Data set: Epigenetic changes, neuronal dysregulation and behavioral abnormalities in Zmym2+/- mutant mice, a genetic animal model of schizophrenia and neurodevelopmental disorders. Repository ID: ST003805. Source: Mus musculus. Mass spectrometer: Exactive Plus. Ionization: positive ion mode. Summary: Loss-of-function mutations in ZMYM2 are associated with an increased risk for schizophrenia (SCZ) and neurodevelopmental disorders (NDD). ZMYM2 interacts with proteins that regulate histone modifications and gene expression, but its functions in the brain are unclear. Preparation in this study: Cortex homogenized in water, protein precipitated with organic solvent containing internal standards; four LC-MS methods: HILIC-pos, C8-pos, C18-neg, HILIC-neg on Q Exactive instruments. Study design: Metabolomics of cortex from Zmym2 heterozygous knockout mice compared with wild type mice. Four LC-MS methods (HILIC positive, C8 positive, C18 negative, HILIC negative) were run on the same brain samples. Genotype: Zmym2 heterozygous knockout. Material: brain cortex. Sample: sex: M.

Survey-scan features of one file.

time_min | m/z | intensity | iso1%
3.45 | 365.045 | 1.1e5 | 19
3.45 | 392.228 | 1.1e5 | -
3.45 | 385.183 | 2.1e5 | -
3.45 | 293.173 | 7.9e4 | -
3.46 | 236.076 | 9.8e4 | -
3.46 | 290.985 | 1.1e5 | 15
3.48 | 337.199 | 8.1e4 | -
3.49 | 656.072 | 1.2e5 | 35
3.49 | 268.188 | 3.8e5 | 15
3.50 | 261.110 | 2.8e5 | 16
3.50 | 384.295 | 1.6e5 | 25
3.50 | 236.162 | 1.4e5 | 17
3.50 | 367.269 | 7.5e4 | 20
3.51 | 500.083 | 2.8e5 | 28
3.51 | 505.039 | 2.0e5 | 27
3.51 | 552.265 | 1.7e5 | 31
3.51 | 223.169 | 1.2e5 | -
3.51 | 366.107 | 9.7e4 | 16
3.52 | 251.128 | 7.0e5 | 17
3.52 | 239.127 | 8.2e4 | -
3.52 | 273.110 | 3.5e5 | 16
3.53 | 356.279 | 1.3e5 | 19
3.53 | 268.238 | 3.0e5 | 13
3.53 | 463.217 | 8.7e4 | 21
3.54 | 238.177 | 1.1e5 | -
3.54 | 353.194 | 7.0e4 | -
3.54 | 316.284 | 2.5e5 | 24
3.54 | 436.254 | 1.3e5 | -
3.54 | 441.210 | 1.0e5 | -
3.54 | 283.153 | 7.1e4 | -
3.55 | 289.141 | 8.3e4 | 19
3.55 | 368.264 | 7.3e4 | -
3.55 | 227.211 | 1.3e5 | 17
3.55 | 343.209 | 9.3e4 | -
3.56 | 235.133 | 1.6e5 | -
3.56 | 420.259 | 7.4e4 | -
3.56 | 369.203 | 7.8e4 | 23
3.57 | 328.284 | 1.2e5 | -
3.57 | 347.221 | 4.7e5 | 25
3.57 | 304.284 | 1.1e5 | 17
3.57 | 280.188 | 9.8e4 | -
3.58 | 360.311 | 2.1e5 | 23
3.58 | 288.129 | 1.4e5 | -
3.58 | 281.173 | 1.2e5 | 17
3.58 | 272.222 | 9.9e4 | -
3.58 | 836.543 | 9.0e4 | -
3.58 | 293.085 | 8.4e4 | -
3.58 | 362.217 | 3.4e5 | 18
3.58 | 307.096 | 3.1e5 | 27
3.58 | 329.078 | 1.8e5 | 23
3.59 | 409.220 | 7.4e4 | -
3.59 | 605.278 | 8.3e4 | 40
3.60 | 531.241 | 1.6e5 | 27
3.60 | 638.302 | 1.5e5 | 33
3.60 | 526.286 | 9.0e4 | -
3.61 | 320.243 | 2.1e5 | 16
3.62 | 452.249 | 3.7e5 | 21
3.62 | 364.269 | 2.3e5 | 19
3.62 | 346.222 | 7.9e4 | -
3.63 | 331.099 | 3.8e5 | 21
3.63 | 348.126 | 2.8e5 | 22
3.63 | 457.204 | 2.7e5 | -
3.63 | 255.195 | 1.8e5 | -
3.63 | 263.081 | 1.7e5 | 18
3.63 | 450.270 | 1.6e5 | 27
3.63 | 362.142 | 1.4e5 | 22
3.63 | 466.264 | 8.0e4 | -
3.63 | 266.172 | 6.6e5 | 16
3.63 | 244.191 | 4.5e5 | 16
3.63 | 369.056 | 1.2e5 | -
3.64 | 333.049 | 1.2e5 | -
3.64 | 408.295 | 1.7e5 | 26
3.64 | 305.172 | 1.0e5 | -
3.64 | 339.156 | 8.6e4 | -
3.64 | 346.295 | 8.5e4 | -
3.65 | 247.133 | 1.7e5 | 13
3.65 | 455.226 | 8.5e4 | -
3.65 | 434.275 | 1.2e5 | 24
3.65 | 452.321 | 9.8e4 | -
3.65 | 292.227 | 9.5e4 | -
3.65 | 329.196 | 7.5e4 | -
3.66 | 279.093 | 3.0e5 | 24
3.66 | 255.159 | 2.3e5 | 17
3.66 | 242.211 | 1.6e5 | -
3.66 | 305.000 | 1.3e5 | -
3.66 | 298.178 | 1.2e5 | -
3.66 | 367.210 | 7.5e4 | -
3.66 | 283.019 | 3.1e5 | 20
3.66 | 300.045 | 2.6e5 | 13
3.66 | 330.300 | 2.5e5 | 23
3.66 | 442.337 | 1.9e5 | 24
3.66 | 243.195 | 1.2e5 | -
3.66 | 318.274 | 7.2e4 | -
3.67 | 383.167 | 3.7e5 | 22
3.67 | 454.223 | 7.8e4 | -
3.67 | 241.141 | 6.6e5 | 13
3.67 | 383.182 | 2.4e5 | 24
3.67 | 378.227 | 2.4e5 | 22
3.67 | 392.228 | 1.9e5 | -
3.67 | 724.338 | 1.4e5 | 38
3.67 | 487.288 | 1.3e5 | 28
3.67 | 515.246 | 8.4e4 | -
3.67 | 236.084 | 7.3e4 | -
3.68 | 455.261 | 1.5e5 | 22
3.68 | 423.235 | 1.4e5 | 23
3.68 | 383.242 | 8.4e4 | -
3.68 | 238.179 | 7.5e4 | -
3.68 | 254.175 | 1.8e5 | 13
3.68 | 374.326 | 1.1e5 | 23
3.68 | 342.300 | 8.3e4 | 22
3.69 | 318.300 | 1.0e5 | -
3.69 | 422.253 | 4.0e5 | 25
3.69 | 236.081 | 8.3e4 | -
3.70 | 427.209 | 1.6e5 | 29
3.70 | 298.199 | 8.5e4 | -
3.70 | 240.196 | 7.3e4 | -
3.70 | 425.214 | 1.1e5 | 23
3.70 | 300.157 | 9.0e4 | -
3.71 | 418.243 | 1.7e5 | 16
3.71 | 384.274 | 1.5e5 | 21
3.71 | 233.154 | 1.2e5 | -
3.71 | 367.172 | 9.0e4 | -
3.71 | 272.258 | 8.9e4 | -
3.71 | 426.306 | 7.6e4 | -
3.71 | 335.221 | 2.1e5 | 21
3.71 | 317.210 | 1.4e5 | 25
3.72 | 370.258 | 5.2e5 | 22
3.72 | 466.280 | 4.1e5 | 26
3.72 | 534.254 | 3.7e5 | 25
3.72 | 375.214 | 2.7e5 | 21
3.72 | 652.317 | 6.6e5 | 33
3.72 | 343.188 | 2.7e5 | 20
3.72 | 265.143 | 1.6e5 | 14
3.73 | 260.258 | 1.7e5 | 16
3.73 | 257.222 | 1.5e5 | 18
3.73 | 242.175 | 1.3e5 | 20
3.73 | 220.132 | 1.0e5 | -
3.73 | 524.563 | 8.7e4 | -
3.73 | 310.200 | 8.0e4 | -
3.73 | 277.143 | 7.5e4 | -
3.73 | 325.248 | 5.1e5 | 20
3.73 | 332.162 | 5.1e5 | -
3.73 | 234.185 | 4.7e5 | 20
3.73 | 390.357 | 4.2e5 | 24
3.73 | 609.387 | 3.4e5 | 44
3.73 | 529.271 | 2.5e5 | 29
3.73 | 510.306 | 2.4e5 | 29
3.73 | 233.190 | 8.0e4 | -
3.73 | 315.264 | 7.2e4 | -
3.74 | 294.206 | 1.6e5 | 19
3.74 | 554.332 | 9.5e4 | -
3.74 | 381.310 | 7.8e4 | -
3.75 | 249.205 | 9.0e4 | -
3.75 | 292.190 | 9.0e4 | -
3.75 | 360.311 | 8.1e4 | -
3.76 | 251.000 | 3.4e5 | 9
3.76 | 348.990 | 1.1e5 | -
3.76 | 332.999 | 9.1e4 | -
3.76 | 358.050 | 1.3e5 | -
3.76 | 350.987 | 1.0e5 | -
3.77 | 376.342 | 5.7e5 | 21
3.77 | 360.047 | 1.4e5 | -
3.77 | 265.053 | 1.0e5 | -
3.77 | 224.165 | 9.3e4 | -
3.77 | 339.177 | 7.1e4 | -
3.77 | 224.063 | 1.8e5 | -
3.77 | 264.055 | 1.4e5 | -
3.77 | 332.005 | 9.5e4 | -
3.78 | 344.316 | 2.3e5 | 23
3.78 | 620.291 | 1.9e5 | 33
3.78 | 464.285 | 7.9e4 | 38
3.78 | 301.198 | 6.5e5 | 13
3.78 | 738.354 | 5.0e5 | 41
3.78 | 279.216 | 4.0e5 | 17
3.78 | 311.185 | 3.7e5 | 17
3.78 | 346.331 | 1.9e5 | -
3.78 | 500.379 | 1.8e5 | 24
3.78 | 249.146 | 1.7e5 | -
3.78 | 333.166 | 1.5e5 | 19
3.78 | 332.183 | 1.3e5 | -
3.78 | 251.164 | 1.2e5 | -
3.78 | 328.211 | 9.8e4 | -
3.78 | 296.219 | 8.9e4 | -
3.78 | 427.267 | 8.2e4 | -
3.78 | 351.178 | 7.5e4 | -
3.79 | 315.122 | 2.4e5 | 25
3.79 | 337.104 | 1.8e5 | 20
3.79 | 332.149 | 1.7e5 | 19
3.79 | 242.211 | 1.1e5 | -
3.79 | 355.209 | 1.0e5 | -
3.79 | 264.196 | 8.4e4 | -
3.79 | 309.203 | 6.5e5 | 17
3.80 | 227.200 | 6.2e5 | 13
3.80 | 220.169 | 8.0e4 | -
3.81 | 341.128 | 2.2e5 | -
3.81 | 225.091 | 1.7e5 | 19
3.81 | 242.284 | 1.5e5 | 17
3.81 | 371.240 | 5.8e5 | -
3.81 | 307.188 | 1.4e5 | -
3.81 | 370.332 | 1.3e5 | -
